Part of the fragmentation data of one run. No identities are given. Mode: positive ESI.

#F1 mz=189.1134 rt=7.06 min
strong (>30%): 66.0341 107.0605 148.0870 189.1128
medium (5-30%): 171.0540
weak (<5%): 64.9274 76.0237 106.1241 106.9040 120.0440 138.9460

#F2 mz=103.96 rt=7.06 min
strong (>30%): 58.0655 60.0810
medium (5-30%): 62.0601 86.0596

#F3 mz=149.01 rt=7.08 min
strong (>30%): 62.9294 125.9976
medium (5-30%): 73.0650 121.9654
weak (<5%): 59.0494 67.0544 80.9396 81.1132 123.9806

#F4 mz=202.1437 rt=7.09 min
strong (>30%): 156.1386
medium (5-30%): 70.0655 100.0751 202.1443
weak (<5%): 55.0547 58.0655 60.0033 69.0705 72.0805 82.0653 86.0968 87.0680 91.0956 94.0649 96.0809 114.0911 122.0600 126.8295 138.1279 150.0305

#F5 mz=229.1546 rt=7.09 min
strong (>30%): 70.0650 229.1568
medium (5-30%): 58.0655 84.0810 96.0809 115.0390 142.0858
weak (<5%): 60.0810 131.8624 150.9410

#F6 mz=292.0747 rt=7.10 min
strong (>30%): 65.0388 67.0415 94.0529 108.0444 134.0596 198.0219 292.0732
medium (5-30%): 80.0493 92.0496 93.0334 95.0602 96.0444 157.0066 167.0601 184.0870 226.0980
weak (<5%): 93.0444 110.0597 136.0754 156.0684 183.0797 185.0718

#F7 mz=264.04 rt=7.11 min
strong (>30%): 67.0415 94.0529
medium (5-30%): 76.0308 168.0679 169.0764 171.9829 200.0808 202.0739 264.0429
weak (<5%): 50.0154 53.0389 79.0171 91.0180 91.0543 96.0443 142.8607 143.0731 155.0600 184.2032 186.0596 200.0620

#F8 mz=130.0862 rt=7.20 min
strong (>30%): 84.0446 84.0810 112.0758 130.0868
medium (5-30%): 58.0656 67.0544 73.0283
weak (<5%): 53.0389 56.0498 57.0705 69.0705 94.0650 95.0496 103.0546 114.9467

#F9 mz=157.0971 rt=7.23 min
strong (>30%): 70.0650 82.0653 95.0601 108.0442 115.0869 125.0705 157.0981
medium (5-30%): 54.0342 71.0492 80.0500 98.0602 100.0394 109.0764 111.0554 139.0874
weak (<5%): 53.0389 55.0179 56.0498 97.0766 99.0550 112.0758

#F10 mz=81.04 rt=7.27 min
strong (>30%): 53.9978 54.0343
weak (<5%): 68.0784

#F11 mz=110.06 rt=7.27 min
strong (>30%): 65.0388 92.0497 110.0598
weak (<5%): 76.9955 80.9272 87.0703

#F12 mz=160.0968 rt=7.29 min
strong (>30%): 69.0335 70.0650 86.0597 98.0601 100.0753 114.0369 142.0864 160.0964
medium (5-30%): 57.0336 87.0266 87.0441 96.0808 98.0960 124.0762
weak (<5%): 53.0389 55.0547 56.0498 68.0496 79.0345 79.0545 104.0701 112.0757

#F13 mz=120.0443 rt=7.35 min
strong (>30%): 65.0388 92.0497 120.0440
medium (5-30%): 110.0597
weak (<5%): 82.9466

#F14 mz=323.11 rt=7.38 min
strong (>30%): 62.9290 187.8830 276.8145
medium (5-30%): 107.0490 169.8709 189.0683 210.8997 299.8323 323.1079
weak (<5%): 53.0389 69.0450 87.0264 114.0369 122.0600 126.0366 128.0522 133.0289 160.0430 174.0574 197.8792 258.8028 305.0959

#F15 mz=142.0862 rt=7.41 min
strong (>30%): 68.0498 96.0810 142.0864
medium (5-30%): 55.0543 56.0498 69.0700 86.0597 100.0755
weak (<5%): 55.0799 57.0337 59.0606 72.0805 81.0572 82.0646 124.0749

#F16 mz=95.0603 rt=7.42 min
strong (>30%): 53.9978 54.0343 95.0602
medium (5-30%): 68.0498
weak (<5%): 67.0289

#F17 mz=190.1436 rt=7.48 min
strong (>30%): 55.0547 72.0810 126.1275 144.1387 190.1429
medium (5-30%): 67.0544 70.0649 73.0650 84.0807 85.0650 86.0604 98.0601 116.0711 130.0868 134.0595 144.1013 149.0229 162.0551 172.0964 172.1328
weak (<5%): 56.0498 69.0699

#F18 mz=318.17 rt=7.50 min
strong (>30%): 85.0286 318.1684
medium (5-30%): 55.0548 60.0810 69.0701 83.0859 157.0864 175.0962 199.0744 241.1423 259.1200 301.1643
weak (<5%): 57.0337 81.0696 84.0444 84.0810 93.0700 139.1124 144.1013 164.1075 171.0817 301.1171

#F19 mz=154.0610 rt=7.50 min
strong (>30%): 68.0130 95.0241 136.0497 154.0613
medium (5-30%): 69.0449 110.0597 112.0509 126.0554
weak (<5%): 52.0185 53.0389 63.9486 78.0338 80.0491 96.0443 98.0592 108.0443 110.0718 111.0642 127.0587 136.0755

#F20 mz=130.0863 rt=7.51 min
strong (>30%): 84.0809 112.0757 130.0870
medium (5-30%): 57.0700 58.0655 59.9641 60.9683 88.0393 112.1118

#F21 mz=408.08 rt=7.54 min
strong (>30%): 114.0010 230.0377 258.0309 286.0280 304.0370
medium (5-30%): 86.0059 115.0039 126.0460 134.0596 139.0548 166.0650 167.0726 362.0411 408.0838
weak (<5%): 107.0489 152.0624 173.0146 175.0308 189.0093 208.0446 229.0283 332.0703

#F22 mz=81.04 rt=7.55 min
strong (>30%): 53.9978 54.0343
weak (<5%): 57.0427 65.0198

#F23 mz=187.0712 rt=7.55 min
strong (>30%): 86.0598 95.0602 96.0684 97.0758 123.0548 125.0707 141.0656 169.0601 187.0724
medium (5-30%): 62.9294 84.0445 121.9668 129.9955 141.0116
weak (<5%): 68.0497 69.0335 81.0448 114.0173 122.9695 128.0700 142.0867 146.0822

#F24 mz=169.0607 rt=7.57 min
strong (>30%): 123.0548
medium (5-30%): 54.0344 95.0602 96.0685 97.0758 125.0706 169.0600
weak (<5%): 55.0179 68.0497 81.0448 84.0444 96.0444

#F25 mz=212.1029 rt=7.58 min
strong (>30%): 124.0867
medium (5-30%): 56.0498 58.0655 68.0499 70.0651 72.0806 83.0600 90.0914 95.0601 96.0684 97.0758 109.0764 123.0110 125.0706 166.0973 170.0923 194.0932 195.0764
weak (<5%): 59.0494 81.0447 88.0753 153.0668

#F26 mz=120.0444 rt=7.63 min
strong (>30%): 65.0387 92.0497 120.0440
weak (<5%): 102.0919

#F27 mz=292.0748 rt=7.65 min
strong (>30%): 65.0389 67.0416 94.0529 108.0443 134.0597 198.0219 292.0733
medium (5-30%): 80.0491 92.0497 93.0336 95.0601 96.0443 183.0797 184.0867 226.0979
weak (<5%): 72.0805 93.0572 94.0649 110.0597 136.0755 156.0685 167.0599

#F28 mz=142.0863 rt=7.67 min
strong (>30%): 68.0498 96.0810 142.0865
medium (5-30%): 56.0499 86.0598
weak (<5%): 55.0547 70.0649 81.0571 82.0652 83.0736 100.0754 114.0553 127.0628

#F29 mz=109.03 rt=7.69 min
strong (>30%): 62.9901 65.0059
medium (5-30%): 109.0321
weak (<5%): 62.0221 72.0636

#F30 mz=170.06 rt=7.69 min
strong (>30%): 124.0591
medium (5-30%): 54.0344 95.0600 96.0639 97.0711 97.0766 98.0793 123.0547 126.0742
weak (<5%): 55.0179 55.0374 68.0497 69.0531 81.0449 82.0480 84.0445 85.0479 96.0684 97.0475 125.0704

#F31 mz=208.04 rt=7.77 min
strong (>30%): 121.0103 149.0054 166.0322 167.0554 208.0414
medium (5-30%): 61.0108 124.0513 133.0320 133.0524 144.0652 162.0943
weak (<5%): 59.0494 69.0449 98.0602 148.0237 167.0169

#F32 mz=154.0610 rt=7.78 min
strong (>30%): 68.0131 95.0242 112.0501 136.0500 154.0613
medium (5-30%): 69.0445 121.9654 123.0551 151.0606
weak (<5%): 52.0185 86.0596 86.0967 94.0398 100.0764 108.0442 110.0597 110.0706 125.0705 126.0554 140.0178 142.0865 144.9814

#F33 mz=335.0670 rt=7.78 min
strong (>30%): 335.0691
medium (5-30%): 152.0322 204.0086 206.0242 247.0528 248.0350 293.0553
weak (<5%): 52.0320 184.0350 202.0740 232.2171 317.0999 321.0296

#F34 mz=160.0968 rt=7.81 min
strong (>30%): 100.0755
medium (5-30%): 56.0498 86.0597 114.0370 142.0863
weak (<5%): 55.0543 58.0651 59.0494 60.0809 68.0496 69.0335 70.0651 72.0804 87.0441 96.0809 101.0598 114.0911 114.1284 160.0968

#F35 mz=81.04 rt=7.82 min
strong (>30%): 53.9978 54.0343
weak (<5%): 65.0034 71.9645

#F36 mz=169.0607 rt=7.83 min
strong (>30%): 97.0758 123.0549 125.0706
medium (5-30%): 54.0344 81.0450 84.0444 95.0602 96.0685 169.0602
weak (<5%): 56.0498 68.0497 70.0650 82.0526 96.0443 98.0602 141.0656

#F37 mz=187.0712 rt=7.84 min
strong (>30%): 86.0598 95.0602 96.0686 97.0759 123.0550 125.0707 141.0657 169.0601 187.0724
medium (5-30%): 68.0497 70.0650 81.0447 84.0445 121.9655 146.0805
weak (<5%): 56.0498 62.9293 69.0335 87.0442 127.0330 128.0700 142.0866

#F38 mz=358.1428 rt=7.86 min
strong (>30%): 140.0160 166.0320 208.0440 271.0732
medium (5-30%): 96.0443 112.0216 121.0102 133.0519 149.0054 182.0266 184.0411 225.0690 253.0637 295.0737 313.0830
weak (<5%): 94.0649 108.0443 109.0526 130.0502 138.0371 194.0291 254.0482

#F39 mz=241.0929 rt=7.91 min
strong (>30%): 128.0451
medium (5-30%): 55.0296 57.0338 67.0181 110.0344 127.0612
weak (<5%): 53.0026 58.0655 70.0649 82.0399 84.0802 97.0285 110.0717 124.0500 125.1077 136.0513 152.0463 152.0819 171.1135 206.0552 224.0673 241.0928

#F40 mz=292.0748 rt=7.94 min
strong (>30%): 65.0388 67.0420 134.0596 198.0216 292.0732
medium (5-30%): 92.0496 93.0335 94.0528 95.0602 108.0442 167.0598 183.0808 184.0871 226.0977
weak (<5%): 79.0544 80.0491 93.0444 93.0572 96.0443 150.0549 157.0066 185.0718

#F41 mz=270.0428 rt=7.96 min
strong (>30%): 96.0442 140.0161 182.0267
medium (5-30%): 108.0442 109.0524 110.0595 110.0717 112.0219 154.0320 192.0119 208.0417 270.0438
weak (<5%): 80.0498 82.0286 94.0649 111.0742 165.0245 166.0324 190.0487 196.0441 210.0223 224.0387

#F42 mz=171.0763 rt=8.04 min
strong (>30%): 95.0601 96.0685 125.0706 171.0773
medium (5-30%): 81.0448 97.0758 125.1075
weak (<5%): 54.0342 56.0497 68.0499

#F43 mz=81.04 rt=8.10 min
strong (>30%): 53.9978 54.0344
weak (<5%): 50.9737

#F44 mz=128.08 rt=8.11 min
strong (>30%): 57.0449 128.0823
medium (5-30%): 82.0652 86.0598

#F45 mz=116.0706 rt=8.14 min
strong (>30%): 55.0180 70.0650 98.0601 116.0710
medium (5-30%): 55.0544 69.0334 72.0444 72.0804
weak (<5%): 56.0497 57.0336

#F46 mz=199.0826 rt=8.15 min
strong (>30%): 69.0699 70.0649 111.1173 156.0644 171.0876
medium (5-30%): 53.0027 55.0547 84.0554 110.0344 112.0756 115.0870 135.0467 139.0374
weak (<5%): 57.0451 83.0240 83.0607 99.0194 155.0563 157.0981 158.0813 181.0710 199.0833

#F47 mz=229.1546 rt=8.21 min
strong (>30%): 70.0651 229.1533
medium (5-30%): 58.0653 60.0811 96.0810 142.0866
weak (<5%): 59.0730 68.0497 98.0601 114.0553 114.0911 116.0711 124.0762

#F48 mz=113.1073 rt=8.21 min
strong (>30%): 70.0650 96.0809
medium (5-30%): 58.0656 72.0810 81.0571 95.0601 113.1068
weak (<5%): 50.9458 53.0389 56.0498 68.0496 70.0288 79.0538 80.0491 81.0620 94.0649

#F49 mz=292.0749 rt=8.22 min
strong (>30%): 65.0388 67.0416 94.0529 108.0444 134.0597 198.0220 226.0978 292.0732
medium (5-30%): 80.0491 92.0497 93.0336 93.0445 95.0602 96.0443 119.0608 137.0457 157.0067 167.0599 183.0797 184.0875 185.0718
weak (<5%): 150.0549

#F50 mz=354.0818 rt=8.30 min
strong (>30%): 178.0496
medium (5-30%): 80.0492 81.0338 85.0286 95.0126 108.0443 136.0391 141.0179 151.0397 196.0594
weak (<5%): 53.0389 59.0494 65.0387 84.0810 93.0573 103.0754 122.0601 131.0334 150.0550 344.8236

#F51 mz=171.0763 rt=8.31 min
strong (>30%): 95.0602 96.0685 125.0707 171.0754
medium (5-30%): 81.0449 97.0759
weak (<5%): 54.0342 56.0498 68.0499 125.1075

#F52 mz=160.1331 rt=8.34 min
strong (>30%): 58.0652 60.0811 160.1333
medium (5-30%): 59.0495 59.0731 100.0756
weak (<5%): 55.0543 56.0498 86.0604 101.0598 114.0368 114.0911 142.0865

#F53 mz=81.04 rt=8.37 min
strong (>30%): 53.9977 54.0342

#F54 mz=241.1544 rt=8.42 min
strong (>30%): 58.0652 241.1533
medium (5-30%): 70.0651 84.0811 196.0964
weak (<5%): 81.0336 84.0444 98.0961 125.1077 128.0452 128.1070 144.1013 168.1010 171.1114

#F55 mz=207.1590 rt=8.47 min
strong (>30%): 57.0702 89.0597
medium (5-30%): 55.0543 83.0607 101.0964 124.0867 133.0858 145.1222 189.0931
weak (<5%): 50.9354 53.0027 57.0198 83.0858 148.0869 165.1130

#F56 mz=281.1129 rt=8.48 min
strong (>30%): 84.0445 107.0489 130.0502
medium (5-30%): 53.0389 79.0538 83.0600 129.0657 147.0768 152.0712
weak (<5%): 53.0023 55.0183 56.0498 59.9702 101.0713 134.0595 153.0991 212.7860 240.0241

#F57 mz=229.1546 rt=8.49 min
strong (>30%): 70.0651 229.1532
medium (5-30%): 58.0652 60.0811 96.0810 142.0866
weak (<5%): 55.0183 59.0730 68.0496 98.0601 114.0555 114.0911 116.0698 124.0762

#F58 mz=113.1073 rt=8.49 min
strong (>30%): 70.0649 96.0808
medium (5-30%): 58.0655 72.0810 95.0601 96.0638 113.1068
weak (<5%): 53.0389 56.0497 68.0496 79.0544 81.0571 94.0649 96.0585

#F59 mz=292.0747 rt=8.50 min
strong (>30%): 65.0388 67.0420 94.0528 108.0443 134.0596 198.0218 226.0979 292.0732
medium (5-30%): 93.0335 95.0601 96.0443 167.0598 183.0797 184.0870
weak (<5%): 80.0498 92.0496 93.0572 106.0650 156.0685 157.0066 162.0648 185.0694

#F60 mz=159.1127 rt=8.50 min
strong (>30%): 70.0650 72.0805 98.0958 114.0554 116.1066 159.1133
medium (5-30%): 53.0023 55.0543 57.0700 64.9135 67.0544 68.0491 76.0394 81.0696 84.0802 86.0839 100.0754 113.1069 115.1233 142.1219

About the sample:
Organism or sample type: Homo sapiens
Mass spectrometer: Q Exactive
Study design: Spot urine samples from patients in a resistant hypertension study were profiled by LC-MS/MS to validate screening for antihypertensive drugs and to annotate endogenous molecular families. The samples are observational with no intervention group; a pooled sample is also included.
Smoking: NonSmoker
Material: urine
Extract: chloroform/methanol/water (1:3:1)
Clinical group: resistant hypertension patients
Method: pHILIC, Q Exactive, positive mode MS/MS
Dataset: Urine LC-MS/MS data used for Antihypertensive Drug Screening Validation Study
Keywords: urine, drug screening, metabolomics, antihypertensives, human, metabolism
